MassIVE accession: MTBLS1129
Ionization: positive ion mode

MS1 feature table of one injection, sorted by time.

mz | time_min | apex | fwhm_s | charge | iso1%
236.073 | 10.18 | 5.4e3 | 6 | - | -
492.477 | 10.19 | 6.7e3 | 4 | 1 | 33
229.139 | 10.20 | 9.7e3 | 11 | - | -
220.023 | 10.22 | 6.1e3 | 7 | - | -
445.366 | 10.23 | 4.9e3 | 4 | 1 | 34
220.026 | 10.25 | 6.1e3 | 2 | - | -
236.070 | 10.28 | 4.7e3 | 3 | - | -
139.987 | 10.33 | 2.6e4 | 2 | - | -
141.957 | 10.33 | 1.1e4 | 2 | - | -
184.985 | 10.33 | 8.1e3 | 2 | - | -
182.985 | 10.33 | 6.3e3 | 2 | - | -
128.950 | 10.33 | 5.2e3 | 3 | - | -
185.115 | 10.34 | 7.2e3 | 181 | - | -
236.073 | 10.35 | 5.8e3 | 7 | - | -
229.140 | 10.47 | 9.4e3 | 14 | - | -
220.023 | 10.47 | 5.6e3 | 10 | 1 | 15
236.073 | 10.48 | 5.4e3 | 7 | - | -
123.091 | 10.50 | 1.4e4 | 142 | - | -
137.107 | 10.50 | 4.8e3 | 137 | - | -
164.118 | 10.50 | 4.6e3 | 11 | - | -
279.094 | 10.50 | 4.7e4 | 1 | 1 | 5
141.000 | 10.50 | 8.8e3 | 1 | - | -
338.342 | 10.50 | 8.4e3 | 6 | 1 | 27
312.327 | 10.50 | 7.5e3 | 4 | - | -
393.214 | 10.50 | 6.4e3 | 2 | - | -
102.128 | 10.51 | 5.8e4 | 3 | 1 | 5
138.103 | 10.51 | 1.3e4 | 12 | - | -
150.102 | 10.51 | 9.5e3 | 11 | - | -
109.076 | 10.51 | 7.1e3 | 142 | - | -
162.102 | 10.51 | 4.8e3 | 148 | - | -
111.091 | 10.51 | 1.9e4 | 5 | 1 | 7
166.107 | 10.51 | 1.4e4 | 8 | - | -
100.112 | 10.51 | 5.6e3 | 8 | - | -
274.273 | 10.51 | 4.6e3 | 4 | 1 | 20
125.084 | 10.52 | 2.6e4 | 142 | - | -
118.123 | 10.52 | 3.8e4 | 6 | 1 | 6
149.081 | 10.52 | 5.5e3 | 115 | - | -
230.141 | 10.52 | 5.2e3 | 8 | - | -
97.076 | 10.53 | 8.1e3 | 13 | - | -
724.567 | 10.56 | 6.4e3 | 3 | - | -
437.193 | 10.58 | 1.1e4 | 3 | 1 | 25
663.494 | 10.58 | 8.0e3 | 4 | - | -
413.266 | 10.58 | 5.1e4 | 2 | 1 | 21
405.261 | 10.58 | 4.6e4 | 3 | - | -
147.103 | 10.58 | 4.0e4 | 1 | - | -
361.235 | 10.58 | 1.8e4 | 3 | 1 | 18
881.752 | 10.58 | 1.4e4 | 3 | 1 | 48
121.966 | 10.58 | 1.1e4 | 2 | - | -
359.241 | 10.58 | 9.9e3 | 3 | - | -
879.737 | 10.58 | 9.5e3 | 3 | 1 | 57
907.769 | 10.58 | 9.4e3 | 3 | 1 | 49
326.876 | 10.58 | 7.2e3 | 3 | - | -
301.076 | 10.58 | 6.6e3 | 3 | - | -
441.298 | 10.58 | 5.5e3 | 2 | - | -
905.755 | 10.58 | 5.1e3 | 3 | - | -
447.904 | 10.58 | 5.0e3 | 2 | - | -
226.952 | 10.59 | 5.2e4 | 3 | - | -
625.391 | 10.59 | 4.5e4 | 2 | 1 | 27
158.964 | 10.59 | 2.7e4 | 3 | - | -
669.418 | 10.59 | 2.4e4 | 2 | 1 | 29
106.059 | 10.59 | 2.4e4 | 1 | - | -
165.112 | 10.59 | 2.0e4 | 2 | - | -
236.073 | 10.59 | 1.1e4 | 4 | - | -
713.441 | 10.59 | 1.0e4 | 2 | 1 | 36
148.086 | 10.59 | 9.6e3 | 7 | - | -
189.113 | 10.59 | 7.3e3 | 12 | - | -
254.141 | 10.59 | 6.3e3 | 2 | - | -
421.208 | 10.59 | 6.0e3 | 1 | - | -
123.964 | 10.59 | 5.9e3 | 2 | - | -
823.535 | 10.59 | 4.5e4 | 1 | - | -
802.538 | 10.59 | 2.9e4 | 1 | - | -
740.553 | 10.59 | 2.4e4 | 1 | - | -
576.410 | 10.59 | 1.3e4 | 3 | - | -
620.436 | 10.59 | 1.1e4 | 2 | - | -
163.098 | 10.59 | 8.3e3 | 8 | - | -
206.138 | 10.59 | 5.5e3 | 2 | - | -
207.124 | 10.59 | 4.8e3 | 3 | - | -
230.141 | 10.60 | 6.0e4 | 6 | - | -
816.584 | 10.60 | 5.6e4 | 2 | 1 | 36
349.183 | 10.60 | 5.4e4 | 1 | 1 | 13
764.553 | 10.60 | 3.9e4 | 2 | 1 | 42
728.524 | 10.60 | 3.9e4 | 2 | 1 | 37
858.590 | 10.60 | 3.5e4 | 2 | 1 | 35
309.089 | 10.60 | 3.4e4 | 1 | - | -
261.130 | 10.60 | 3.2e4 | 3 | - | -
432.167 | 10.60 | 3.1e4 | 1 | - | -
305.157 | 10.60 | 2.9e4 | 2 | - | -
721.475 | 10.60 | 2.5e4 | 2 | - | -
140.993 | 10.60 | 2.2e4 | 5 | - | -
856.576 | 10.60 | 2.1e4 | 2 | 1 | 35
393.209 | 10.60 | 2.1e4 | 1 | - | -
437.236 | 10.60 | 1.8e4 | 1 | - | -
291.888 | 10.60 | 1.5e4 | 2 | - | -
311.088 | 10.60 | 1.5e4 | 1 | - | -
884.597 | 10.60 | 1.3e4 | 1 | - | -
873.543 | 10.60 | 1.1e4 | 1 | - | -
852.551 | 10.60 | 9.6e3 | 2 | - | -
854.563 | 10.60 | 9.5e3 | 2 | - | -
898.550 | 10.60 | 9.1e3 | 1 | - | -
306.895 | 10.60 | 8.6e3 | 3 | - | -
709.581 | 10.60 | 7.5e3 | 1 | - | -
738.532 | 10.60 | 6.3e3 | 2 | - | -
790.566 | 10.60 | 5.2e4 | 1 | 1 | 42
239.966 | 10.60 | 4.2e4 | 2 | - | -
842.521 | 10.60 | 3.9e4 | 1 | 1 | 40
344.876 | 10.60 | 3.0e4 | 1 | - | -
784.867 | 10.60 | 2.2e4 | 1 | - | -
198.940 | 10.60 | 2.2e4 | 1 | - | -
777.547 | 10.60 | 2.1e4 | 1 | 2 | 90
492.812 | 10.60 | 2.0e4 | 2 | - | -
868.529 | 10.60 | 1.7e4 | 1 | - | -
743.565 | 10.60 | 1.6e4 | 2 | - | -
257.939 | 10.60 | 1.6e4 | 2 | - | -
894.540 | 10.60 | 1.6e4 | 1 | 1 | 50
268.060 | 10.60 | 1.6e4 | 2 | - | -
385.902 | 10.60 | 1.5e4 | 1 | - | -
776.552 | 10.60 | 8.7e3 | 2 | - | -
328.897 | 10.60 | 8.5e3 | 1 | - | -
240.965 | 10.60 | 7.5e3 | 2 | - | -
866.514 | 10.60 | 5.6e3 | 1 | - | -
797.628 | 10.60 | 5.4e3 | 2 | - | -
413.786 | 10.61 | 5.9e4 | 2 | 2 | 44
385.754 | 10.61 | 5.9e4 | 2 | 2 | 50
731.602 | 10.61 | 5.8e4 | 2 | - | -
770.599 | 10.61 | 5.2e4 | 2 | - | -
836.613 | 10.61 | 5.2e4 | 2 | 1 | 44
506.359 | 10.61 | 4.9e4 | 2 | 1 | 28
410.762 | 10.61 | 4.2e4 | 2 | 2 | 47
319.195 | 10.61 | 4.2e4 | 2 | 1 | 20
463.741 | 10.61 | 3.8e4 | 2 | 2 | 44
820.489 | 10.61 | 3.3e4 | 1 | - | -
184.072 | 10.61 | 3.3e4 | 2 | - | -
795.600 | 10.61 | 3.2e4 | 2 | - | -
718.576 | 10.61 | 3.0e4 | 2 | 1 | 37
343.193 | 10.61 | 2.3e4 | 2 | - | -
689.557 | 10.61 | 2.3e4 | 2 | - | -
390.770 | 10.61 | 2.2e4 | 2 | 2 | 62
391.771 | 10.61 | 2.2e4 | 2 | - | -
381.741 | 10.61 | 2.2e4 | 2 | 2 | 49
791.052 | 10.61 | 2.0e4 | 1 | - | -
385.278 | 10.61 | 2.0e4 | 2 | - | -
476.309 | 10.61 | 1.9e4 | 3 | - | -
771.613 | 10.61 | 1.9e4 | 2 | - | -
403.776 | 10.61 | 1.9e4 | 1 | - | -
426.319 | 10.61 | 1.8e4 | 2 | - | -
453.785 | 10.61 | 1.7e4 | 2 | - | -
748.524 | 10.61 | 1.7e4 | 2 | 1 | 33
423.769 | 10.61 | 1.7e4 | 2 | 2 | 46
750.043 | 10.61 | 1.6e4 | 1 | 1 | 61
762.608 | 10.61 | 1.6e4 | 2 | 1 | 46
364.257 | 10.61 | 1.6e4 | 2 | - | -
394.750 | 10.61 | 1.5e4 | 2 | 2 | 35
476.749 | 10.61 | 1.5e4 | 2 | - | -
416.781 | 10.61 | 1.4e4 | 2 | 2 | 56
490.812 | 10.61 | 1.4e4 | 2 | - | -
331.843 | 10.61 | 1.4e4 | 8 | - | -
405.790 | 10.61 | 1.2e4 | 2 | - | -
362.258 | 10.61 | 1.2e4 | 2 | - | -
815.637 | 10.61 | 1.2e4 | 2 | - | -
804.056 | 10.61 | 1.2e4 | 1 | - | -
321.210 | 10.61 | 1.1e4 | 2 | - | -
594.485 | 10.61 | 1.1e4 | 2 | - | -
472.729 | 10.61 | 1.0e4 | 2 | - | -
461.803 | 10.61 | 9.4e3 | 1 | - | -
372.746 | 10.61 | 9.4e3 | 2 | - | -
392.278 | 10.61 | 9.4e3 | 2 | - | -
450.732 | 10.61 | 9.2e3 | 2 | - | -
360.221 | 10.61 | 8.7e3 | 2 | - | -
702.548 | 10.61 | 8.7e3 | 2 | - | -
383.788 | 10.61 | 8.6e3 | 2 | - | -
360.845 | 10.61 | 8.5e3 | 3 | - | -
627.535 | 10.61 | 8.0e3 | 3 | - | -
229.896 | 10.61 | 7.7e3 | 2 | - | -
544.337 | 10.61 | 7.1e3 | 2 | - | -
764.058 | 10.61 | 7.1e3 | 1 | - | -
199.951 | 10.61 | 6.9e3 | 2 | - | -
223.990 | 10.61 | 6.8e3 | 7 | - | -
414.793 | 10.61 | 6.5e3 | 1 | - | -
701.559 | 10.61 | 6.3e3 | 1 | - | -
455.751 | 10.61 | 6.3e3 | 2 | - | -
528.720 | 10.61 | 6.1e3 | 2 | - | -
437.782 | 10.61 | 6.0e3 | 2 | - | -
372.870 | 10.61 | 5.9e3 | 10 | - | -
512.819 | 10.61 | 5.9e3 | 2 | - | -
445.824 | 10.61 | 5.8e3 | 2 | - | -
473.723 | 10.61 | 5.1e3 | 2 | - | -
349.820 | 10.61 | 5.0e3 | 2 | - | -
824.650 | 10.61 | 4.8e3 | 2 | - | -
339.290 | 10.61 | 4.5e3 | 1 | - | -
549.486 | 10.61 | 4.4e3 | 2 | - | -
813.681 | 10.61 | 5.6e4 | 2 | 1 | 47
247.891 | 10.61 | 3.1e4 | 3 | - | -
502.326 | 10.61 | 3.0e4 | 2 | 1 | 27
100.957 | 10.61 | 2.5e4 | 3 | - | -
774.619 | 10.61 | 2.5e4 | 2 | - | -
143.980 | 10.61 | 1.9e4 | 3 | - | -
575.503 | 10.61 | 1.8e4 | 3 | 1 | 43
605.548 | 10.61 | 1.8e4 | 2 | 1 | 38
846.501 | 10.61 | 1.7e4 | 1 | 1 | 47
601.514 | 10.61 | 1.3e4 | 2 | 1 | 39
